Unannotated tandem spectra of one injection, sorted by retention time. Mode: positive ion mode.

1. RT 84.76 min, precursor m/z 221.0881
121.0838 15
125.1462 4
133.0991 7
137.0484 10
149.0832 4
151.0569 4
159.1139 4
161.0686 26
163.1115 18
165.0176 14
175.0949 14
176.0399 3
177.1167 7
178.9909 17
179.9397 3
193.1928 10
203.1226 100
204.0555 11

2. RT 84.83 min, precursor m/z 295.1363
123.0666 6
137.1484 6
149.1763 8
157.0843 3
159.1397 4
165.1972 3
179.1041 5
181.0751 4
207.1487 6
221.1208 6
235.1081 15
237.0668 100
241.1548 4
249.1841 7
253.1388 6
259.2427 6
277.1713 88
278.1886 6

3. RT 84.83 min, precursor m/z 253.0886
95.0857 3
100.1123 4
108.9267 43
109.1012 3
116.9682 5
126.9373 11
132.9631 16
149.1328 2
150.9739 4
168.9841 100
179.0680 3
195.0361 7
195.1003 4
211.0310 23
211.1530 3
217.1590 3
235.1677 3
235.2047 2

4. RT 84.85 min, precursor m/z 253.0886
100.1350 2
111.1258 3
151.1887 3
165.1684 3
168.9983 7
175.0357 2
177.0415 3
179.0860 8
181.1142 3
193.0883 19
194.9568 19
197.1320 7
207.2097 6
210.9617 100
217.1508 10
225.1941 3
235.1214 68
236.0360 3

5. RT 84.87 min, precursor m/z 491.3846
221.1102 8
333.2449 8
361.2462 7
391.2836 10
392.2764 14
403.2752 12
417.3410 11
431.3529 44
433.3806 15
435.2347 14
445.4347 7
446.5003 7
447.5048 9
449.1838 7
450.0179 6
455.3780 12
473.4420 100
474.3637 21

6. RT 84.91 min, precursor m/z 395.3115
95.1168 7
109.0616 12
123.0863 15
125.0805 9
137.0233 8
151.1520 18
165.0117 10
193.1807 8
275.2808 9
293.2368 7
307.2042 11
335.1499 36
336.3876 7
337.3408 12
349.3402 10
359.3297 28
377.2643 100
378.1969 17

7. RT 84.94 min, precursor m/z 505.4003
123.0894 10
213.1835 7
283.0827 12
311.1917 11
333.2962 9
403.4714 8
405.3346 8
443.4616 10
445.3362 26
446.5274 8
447.1879 30
460.3558 9
463.5085 10
469.2342 10
470.3914 8
487.4431 100
488.4457 18
497.1215 16

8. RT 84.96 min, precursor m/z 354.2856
103.0785 100
175.0986 67
335.3352 1
336.4097 8
337.2161 30

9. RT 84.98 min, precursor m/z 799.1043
184.0977 9
479.3947 9
525.6472 11
547.3281 9
595.3585 13
605.1758 14
711.3922 20
736.3456 11
739.5084 88
740.7012 30
741.6271 18
755.6583 25
756.6802 19
763.6394 19
765.5957 12
780.7355 78
781.6835 100
782.5155 14

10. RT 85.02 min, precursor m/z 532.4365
123.0529 5
404.4623 5
433.3160 35
444.3625 5
445.3064 5
447.1526 5
469.3230 7
472.4548 16
473.4904 9
474.3132 9
475.4517 4
488.3655 5
489.3485 8
497.3996 14
514.4636 58
515.3591 100
516.3203 5
532.4435 74

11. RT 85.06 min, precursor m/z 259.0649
139.1387 9
147.1192 8
156.9374 34
159.1520 6
161.1950 11
175.1902 9
185.0132 13
187.1523 8
199.2091 60
213.2235 10
214.1437 11
217.1357 76
218.0844 7
229.0859 6
230.2889 7
231.2750 19
241.2378 100
242.2251 56

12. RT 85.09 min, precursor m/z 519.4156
255.1737 7
281.0682 6
387.2350 11
419.3264 7
420.2399 10
431.3867 9
443.3943 7
445.3425 14
447.4866 6
459.3580 27
460.5105 7
461.3809 20
462.4275 9
473.4291 7
501.4460 100
502.3954 20
503.1719 7
519.4225 77

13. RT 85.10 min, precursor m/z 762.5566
100.1123 100
124.9999 1
184.0733 71
185.0767 3
186.0773 1
495.2656 7
551.3280 15
607.3914 11
663.4528 3

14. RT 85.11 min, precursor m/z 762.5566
183.9883 14
282.9940 1
505.0662 2
577.6792 2
607.4802 7
632.4979 2
663.4756 100
664.3507 2
702.5834 1
703.8452 2
727.6920 1
743.6764 2
744.6527 9
745.7571 4

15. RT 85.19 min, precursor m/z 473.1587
103.0755 11
104.0787 4
116.9684 23
123.0414 6
167.1537 5
181.0834 4
195.0362 100
195.0990 4
209.0792 5
237.0832 37
255.1194 7
267.1187 10
281.1386 5
296.9447 9
325.1618 5
341.1555 5
361.1560 10
417.2195 22

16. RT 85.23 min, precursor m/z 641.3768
181.1466 22
195.0700 61
283.2810 37
339.2623 22
357.1229 21
395.2279 21
409.3578 22
453.4509 21
469.3145 25
565.4818 20
567.4203 19
581.4828 96
582.5719 24
583.5453 32
606.4473 25
622.8796 44
623.6320 100
624.4755 51

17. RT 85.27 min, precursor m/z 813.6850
184.0067 100
184.9303 4
628.5770 18
673.5994 4
674.6727 4
725.5607 3
726.6597 2
728.5125 3
739.5691 5
751.8779 3
753.4304 6
754.6442 6
755.6603 6
756.6907 5
777.9564 3
795.0931 5
795.7997 47
796.8110 4

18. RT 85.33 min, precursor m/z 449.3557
85.0583 26
99.1326 22
100.1352 12
141.0618 75
142.0769 62
143.1435 21
149.0157 7
289.0975 41
290.1075 88
291.1171 100
308.1655 31
309.1581 37
361.3561 10
389.3592 33
391.3944 11
431.3575 68
432.3289 9
433.1358 11

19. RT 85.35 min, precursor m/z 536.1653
100.1123 4
149.0450 57
167.0555 14
221.0845 11
223.0638 9
225.0430 4
239.0950 6
281.0514 78
299.0621 100
320.9202 6
326.9658 6
341.0180 11
344.9766 26
358.8449 6
359.0288 16
415.0371 44
417.8575 20
476.8707 18

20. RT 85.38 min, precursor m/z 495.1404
95.0859 1
100.1122 1
109.1013 1
114.9140 1
156.9605 1
217.0181 3
259.0650 100
327.0784 9
383.1410 27
439.2035 34

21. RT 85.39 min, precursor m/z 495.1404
259.0544 100
259.7951 7
383.2759 1
407.3452 1
421.3529 1
435.3329 5
437.3801 2
439.2480 27
449.3862 2
450.4749 2
452.9531 1
459.4391 2
476.5456 4
477.4300 8
478.3631 1

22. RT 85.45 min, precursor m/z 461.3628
93.9870 3
95.0860 3
100.1123 12
137.0580 5
141.1843 3
149.0234 100
181.0836 4
183.0641 3
195.0986 5
255.1203 13
269.1358 7
329.1578 4
387.1697 5
387.2081 4
389.2537 4
416.4595 3
461.3581 17

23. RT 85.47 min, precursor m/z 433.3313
95.0859 1
98.9844 100
100.1122 1
123.0422 1
123.1167 2
135.1175 1
149.0235 38
151.1470 1
208.9531 13
210.9503 17
212.9469 3
320.9194 2
322.9135 1
398.3534 1

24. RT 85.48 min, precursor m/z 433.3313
85.1125 30
99.0645 18
127.0376 51
141.0284 70
148.9385 20
210.8411 7
275.0574 100
289.0781 93
293.1211 23
307.1564 23
318.8566 9
320.8756 54
321.8983 6
322.8761 41
375.2315 5
415.3268 24
416.2954 6
433.3368 15

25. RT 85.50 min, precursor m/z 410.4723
164.0738 8
216.9729 100
253.2118 6
267.2256 6
279.2741 6
280.1551 11
323.1984 9
350.1873 38
351.1948 12
352.3068 6
353.2433 8
364.3520 5
365.3123 7
369.1263 9
374.4034 16
375.4191 13
392.3162 97
393.3498 49

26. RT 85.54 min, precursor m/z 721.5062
90.0829 6
97.8773 6
100.1118 8
101.9293 5
123.0418 11
184.0731 100
185.0781 12
249.9861 7
255.7369 6
314.2693 7
318.1395 7
368.8057 5
411.7253 7

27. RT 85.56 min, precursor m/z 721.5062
184.0016 26
311.2924 21
475.3285 28
485.3238 21
533.4154 22
559.3125 25
591.5083 38
623.7776 18
633.5219 24
645.6600 25
647.5095 37
661.5745 89
663.1686 27
676.8414 18
685.6185 18
702.8292 20
703.6321 100
704.7869 19

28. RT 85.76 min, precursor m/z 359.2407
123.0403 14
136.9718 10
165.0072 11
193.0797 11
197.0559 11
211.1353 12
229.1210 9
235.1255 12
271.0632 31
285.1260 13
299.1129 60
300.1266 10
301.1941 10
314.2864 24
317.2084 13
324.3027 12
341.1797 100
342.1559 52

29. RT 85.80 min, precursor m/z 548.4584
305.1269 12
306.1366 15
418.3025 15
448.5100 12
449.3619 31
461.3508 11
475.3670 18
488.4052 12
489.3727 18
490.2458 25
491.3294 10
493.2527 10
502.5986 12
506.5109 10
512.3758 12
513.2392 11
530.4537 100
531.4399 70

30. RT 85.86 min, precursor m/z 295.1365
123.0158 8
149.1358 10
159.0903 4
179.1590 5
183.1768 4
195.2153 5
206.9876 5
231.2643 5
235.1252 14
236.2792 4
237.1080 100
238.1797 4
249.2292 6
253.1997 10
259.2095 11
263.3027 4
277.1926 82
278.1433 7

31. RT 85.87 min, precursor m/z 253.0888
95.0858 2
100.1122 4
108.9267 45
109.1014 2
116.9682 5
126.9372 12
132.9630 16
150.9736 4
168.9841 100
179.0680 4
193.0208 2
195.0358 6
195.1007 3
211.0310 23
211.1531 3
217.1587 3
235.1472 2
235.1674 4

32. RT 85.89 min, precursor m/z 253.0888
111.1211 2
125.1621 2
137.0714 2
155.1358 2
165.2083 3
169.0590 8
175.0834 3
179.1812 4
193.0782 14
194.1600 2
195.1009 16
197.1721 5
207.2430 4
210.9881 100
217.2134 10
225.2045 2
235.1910 61
236.1003 3

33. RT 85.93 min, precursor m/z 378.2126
99.1388 25
100.1301 14
113.1242 15
115.0527 14
123.0390 22
141.0469 15
195.1328 10
248.1557 14
290.2809 14
318.2226 31
319.1395 20
320.2529 19
321.2934 11
336.1261 14
343.3027 18
359.3493 26
360.3403 100
361.3594 65

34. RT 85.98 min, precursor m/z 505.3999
209.1220 8
283.1067 8
311.3483 8
387.7787 7
407.3011 7
417.2930 12
431.3973 7
445.3244 35
447.1909 36
459.3555 14
460.3153 18
469.4953 20
470.3193 7
471.3260 8
486.2989 10
487.4148 100
488.3347 12
497.0226 19

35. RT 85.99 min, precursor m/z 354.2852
103.0640 100
175.0790 72
337.2257 30

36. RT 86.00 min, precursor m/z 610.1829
100.1122 3
149.0449 16
167.0555 4
221.0843 29
225.0424 2
239.0948 13
266.9987 4
281.0513 16
283.2634 9
285.0098 31
299.0618 21
344.9769 6
355.0699 100
373.0789 2
400.9846 10
415.0370 10
418.9957 7
489.0581 1

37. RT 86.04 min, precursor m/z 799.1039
184.0723 10
429.0721 9
605.1558 16
637.3785 11
699.7506 11
727.4388 10
738.8280 13
739.7001 67
740.7108 51
741.7256 13
753.7865 9
754.8322 9
755.7557 20
763.7183 14
765.5907 10
780.7988 44
781.7777 100
782.7966 10

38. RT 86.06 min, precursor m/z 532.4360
255.1424 5
342.1385 5
346.2876 6
400.2795 6
415.3098 4
433.3053 28
444.4371 4
447.1515 4
456.3394 6
469.4322 7
472.2762 13
473.1461 7
474.3097 13
488.4776 5
489.3299 5
497.3067 7
514.4110 50
515.3939 100

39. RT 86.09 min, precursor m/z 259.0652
109.1160 6
121.0629 6
156.8959 15
160.2006 6
175.2138 10
175.9482 7
193.0951 6
197.9273 10
199.0768 27
203.1774 17
213.2178 19
215.1402 6
217.0163 95
225.1039 8
231.2027 10
240.1207 12
241.1949 100
242.1417 29

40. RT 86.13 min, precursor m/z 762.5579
100.1123 100
124.9998 2
184.0734 73
185.0768 3
186.0783 1
495.2661 8
551.3288 13
607.3920 11
663.4526 3

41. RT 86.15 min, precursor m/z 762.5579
183.9743 18
185.0161 2
281.0357 1
283.2106 2
504.1976 1
505.2761 1
506.2444 1
607.3733 6
621.5482 2
663.4541 100
664.4999 2
677.2362 1
702.5789 4
703.4469 1
704.5938 2
717.9137 2
744.7626 8
745.6586 3

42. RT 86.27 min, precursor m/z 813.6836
183.9912 100
609.4203 3
627.5393 3
628.6317 19
630.9144 3
673.7068 5
724.7225 3
725.6848 3
739.4645 3
753.6805 8
754.6674 4
755.8138 6
756.7637 7
769.8689 3
771.6823 3
795.0972 7
795.7853 39
796.6837 8

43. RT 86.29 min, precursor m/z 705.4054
184.0655 4
258.9926 65
387.3163 3
449.3447 3
469.3335 100
517.4207 3
533.3511 3
559.0513 2
573.4309 4
575.3757 5
579.3971 15
617.6005 3
631.5287 5
645.5134 16
647.7830 7
661.5161 3
686.9199 5
687.5938 18

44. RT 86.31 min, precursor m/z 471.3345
237.1102 18
270.2405 34
271.2535 46
281.1003 29
283.1873 14
311.1409 18
330.1993 15
331.2940 21
337.2696 14
339.1878 23
341.2034 23
383.2112 21
397.1746 20
411.3500 42
413.2111 16
435.3327 18
453.3463 100
454.3965 56

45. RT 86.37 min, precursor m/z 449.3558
85.0839 26
99.0441 20
141.0433 77
142.0476 56
143.1197 15
289.1401 45
290.1121 86
291.1135 100
307.2550 10
308.2377 22
309.1591 33
389.3419 23
391.3274 15
413.4413 8
431.3971 77
432.3753 9
433.1673 15
449.3518 53

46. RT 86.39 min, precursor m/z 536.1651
100.1121 4
149.0449 58
167.0554 13
221.0843 12
223.0633 10
225.0426 4
239.0948 5
281.0512 74
299.0619 100
320.9190 6
326.9658 5
341.0180 9
344.9763 24
358.8447 4
359.0289 17
415.0368 45
417.8574 19
476.8702 18

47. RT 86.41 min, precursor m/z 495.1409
97.1017 1
100.1122 2
109.1012 2
114.9136 1
123.0419 1
123.1164 1
156.9605 2
209.0795 1
217.0181 4
259.0651 100
327.0785 23
383.1410 43
439.2037 31

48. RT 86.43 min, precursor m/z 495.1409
259.0225 100
383.2018 1
421.3250 1
435.3568 4
437.3495 1
439.2094 28
449.4548 1
450.3784 2
476.4055 4
477.3663 8
478.3373 2

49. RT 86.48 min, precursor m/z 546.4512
266.0889 2
283.1277 2
429.1480 2
447.2865 100
448.4749 2
461.4106 2
469.3110 3
470.5259 1
483.3616 2
486.4192 2
488.3669 3
500.2756 1
510.6216 2
511.4576 3
512.3705 2
527.4725 2
528.4100 19
529.3496 32

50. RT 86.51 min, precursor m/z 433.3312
98.9843 100
100.9885 1
109.1010 2
149.0234 34
208.9529 11
210.9503 15
212.9467 1
239.0001 2
320.9195 1

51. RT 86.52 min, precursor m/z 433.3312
85.1100 32
99.0455 14
127.0630 61
141.0188 63
148.9719 19
210.9553 6
275.0488 100
289.0701 91
293.1265 25
307.1685 24
318.8834 10
320.8958 63
321.9851 5
322.8805 45
345.0981 4
373.2931 5
415.3815 19
416.4048 7

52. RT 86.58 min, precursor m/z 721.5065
100.1127 9
149.8734 5
184.0731 100
185.0779 17
211.0989 7
231.8480 6
255.1228 8
270.7414 7
286.3155 6
406.2233 7
429.9586 7
450.6551 6
469.3245 7
489.8212 6
533.3762 10

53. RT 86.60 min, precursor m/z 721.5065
485.0741 11
491.3089 19
517.3483 14
531.4841 14
533.4313 11
547.5084 13
573.3627 16
589.3575 12
591.3617 14
633.4183 19
645.4705 18
647.4946 26
661.3765 100
662.6617 15
663.5853 13
676.7288 11
691.2391 14
703.5242 95

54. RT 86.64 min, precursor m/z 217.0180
107.0919 4
115.1388 5
143.0477 5
147.1021 6
155.0666 41
157.0707 82
158.0032 25
161.1010 13
171.1679 4
173.0767 50
173.9761 5
175.1339 15
175.9439 37
185.0781 7
189.1658 12
198.0498 5
199.0669 100
200.0512 27

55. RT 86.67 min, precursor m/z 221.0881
90.9526 2
102.9526 5
104.9683 12
116.9683 9
118.9839 100
132.9995 6
136.9945 2
160.9268 3
161.0308 55
179.0414 21
179.1056 1
221.0878 89

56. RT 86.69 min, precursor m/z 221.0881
99.0984 2
107.0981 3
123.0461 5
125.0673 4
135.1478 2
137.1249 8
159.1527 6
161.1095 39
163.1113 19
175.1840 21
177.1650 12
178.1584 3
185.0273 7
191.1744 4
192.2073 3
193.1084 8
203.1349 100
204.1237 12

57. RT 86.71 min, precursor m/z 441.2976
237.0915 5
251.0699 6
253.1567 6
269.1308 11
283.2306 10
309.1898 7
311.1273 17
315.2491 10
353.2391 6
367.1669 10
381.2251 19
383.1981 6
395.3851 6
399.3955 5
405.3138 6
423.3508 32
424.2672 16
441.2940 100

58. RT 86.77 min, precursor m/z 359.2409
123.1299 10
137.0094 12
163.1402 8
169.1187 10
191.1091 12
197.1331 12
229.1671 8
237.0566 14
247.2905 10
255.0763 23
271.0808 16
299.1086 32
301.1235 11
303.1610 11
313.2004 12
314.1877 21
341.1942 100
342.1651 34

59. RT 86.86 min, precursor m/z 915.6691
469.3963 100
470.2857 2
483.4264 3
597.4425 2
659.7534 1
721.3727 1
785.5614 1
816.3927 2
827.6757 2
841.8304 2
842.7668 1
855.9581 7
857.4402 4
879.7313 3
880.7865 1
897.0371 5
897.9536 10
898.7065 1

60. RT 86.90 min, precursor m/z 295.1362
123.0406 9
137.0632 5
149.1680 7
179.1999 4
181.1624 4
207.0883 7
235.1294 18
237.0604 100
238.1873 6
239.1949 7
249.2078 8
251.1448 5
253.1245 6
259.2128 10
263.3295 4
267.2982 4
277.1693 88
278.0555 5

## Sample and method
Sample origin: Mus musculus
Acquired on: LTQ Orbitrap Velos Pro
Preparation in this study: Lung homogenized in ammonium bicarbonate; MPLEx chloroform/methanol extraction, lipid (organic) phase analysed by LC-MS/MS on LTQ Orbitrap Velos Pro, positive mode.
Run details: treatment: mock inoculation (PBS); time: 7 days; material: lung; method: lipidomics LC-MS/MS positive mode, LTQ Orbitrap Velos Pro
Dataset: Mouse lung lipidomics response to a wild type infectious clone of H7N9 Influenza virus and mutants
